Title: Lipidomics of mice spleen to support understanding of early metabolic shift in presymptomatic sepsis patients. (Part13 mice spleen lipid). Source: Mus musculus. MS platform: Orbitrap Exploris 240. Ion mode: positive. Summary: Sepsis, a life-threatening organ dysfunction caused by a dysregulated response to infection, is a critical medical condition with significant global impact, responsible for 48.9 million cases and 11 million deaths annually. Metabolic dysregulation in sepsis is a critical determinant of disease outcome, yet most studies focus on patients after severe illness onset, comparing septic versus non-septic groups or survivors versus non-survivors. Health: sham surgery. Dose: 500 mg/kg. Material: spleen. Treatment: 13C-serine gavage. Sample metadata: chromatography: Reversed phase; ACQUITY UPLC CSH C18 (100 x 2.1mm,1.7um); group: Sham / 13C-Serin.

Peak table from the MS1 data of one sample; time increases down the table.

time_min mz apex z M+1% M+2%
0.59 358.244 1.5e6 - - -
0.59 434.780 1.2e6 - - -
0.59 330.228 1.1e6 - - -
0.59 372.220 9.2e5 - - -
0.60 416.228 1.8e6 - - -
0.60 347.204 1.3e6 - - -
0.60 203.081 1.3e6 - - -
0.60 419.774 1.2e6 - - -
0.60 513.808 8.0e5 2 54 -
0.60 258.206 5.3e5 - - -
0.60 227.452 4.3e5 - - -
0.60 216.123 4.2e5 - - -
0.61 574.286 2.5e6 - - -
0.61 203.086 2.0e6 - - -
0.61 743.432 9.7e5 1 34 -
0.61 210.058 9.2e5 - - -
0.61 279.116 8.6e5 - - -
0.61 598.382 7.9e5 - - -
0.61 383.264 6.6e5 - - -
0.61 227.449 6.6e5 - - -
0.61 414.249 5.9e5 - - -
0.61 350.206 5.0e5 - - -
0.63 358.259 2.6e6 1 24 -
0.63 471.307 1.3e6 - - -
0.63 414.337 1.2e6 - - -
0.63 236.024 1.2e6 - - -
0.63 796.531 1.1e6 - - -
0.63 857.465 1.0e6 - - -
0.63 329.064 1.0e6 - - -
0.63 1165.745 8.5e5 - - -
0.63 399.271 7.0e5 - - -
0.63 203.118 5.3e5 - - -
0.63 462.242 4.8e5 - - -
0.63 228.232 4.8e5 - - -
0.63 430.960 4.3e5 3 89 -
0.63 344.241 4.3e5 - - -
0.63 528.410 2.5e5 - - -
0.64 389.254 2.5e6 - - -
0.64 327.067 1.6e6 - - -
0.64 224.084 1.4e6 - - -
0.64 298.216 9.2e5 - - -
0.64 645.938 2.9e5 - - -
0.65 309.227 1.2e6 - - -
0.65 226.180 1.2e6 - - -
0.65 251.185 7.4e5 - - -
0.65 230.248 6.7e5 - - -
0.65 570.825 6.1e5 2 52 -
0.65 388.241 6.1e5 - - -
0.65 367.098 5.7e5 - - -
0.65 491.795 5.3e5 - - -
0.65 698.389 4.8e5 - - -
0.65 207.159 4.8e5 - - -
0.65 429.190 4.7e5 - - -
0.65 581.379 4.1e5 - - -
0.65 300.181 4.1e5 - - -
0.65 220.146 3.2e5 - - -
0.65 467.147 2.6e5 - - -
0.65 332.206 2.3e5 - - -
0.66 367.269 1.9e6 - - -
0.66 384.295 1.8e6 1 16 -
0.66 445.636 1.6e6 3 75 -
0.66 375.210 1.3e6 1 23 -
0.66 442.337 1.2e6 - - -
0.66 282.996 6.5e5 - - -
0.66 641.437 6.4e5 1 42 -
0.66 235.090 4.9e5 - - -
0.66 540.359 4.9e5 2 65 -
0.66 276.056 4.8e5 - - -
0.66 233.074 4.0e5 - - -
0.66 293.084 3.0e5 - - -
0.66 446.218 3.0e5 - - -
0.66 447.037 2.9e5 - - -
0.66 284.994 2.8e5 - - -
0.66 304.263 2.4e5 - - -
0.67 357.215 2.6e6 2 51 -
0.67 724.966 2.0e6 2 94 -
0.67 667.950 1.6e6 2 92 -
0.67 483.646 1.5e6 3 89 -
0.67 267.149 7.4e5 - - -
0.67 316.237 7.1e5 - - -
0.67 247.144 5.6e5 - - -
0.67 377.192 3.5e5 - - -
0.68 399.070 1.9e6 1 14 43
0.68 445.057 6.3e5 - - -
0.68 399.252 4.1e5 - - -
0.68 711.406 2.1e5 - - -
0.69 250.178 3.9e5 - - -
0.70 439.101 2.4e6 1 20 44
0.70 219.712 9.3e5 2 36 -
0.70 228.196 9.2e5 - - -
0.70 438.416 3.0e5 - - -
0.71 498.804 2.7e6 2 50 -
0.71 279.093 1.1e6 - - -
0.71 249.106 7.2e5 - - -
0.71 519.319 4.9e5 - - -
0.72 206.077 1.7e6 - - -
0.72 463.364 1.7e6 - - -
0.73 910.492 1.7e6 - - -
0.74 483.249 2.4e6 - - -
0.74 441.208 2.2e6 - - -
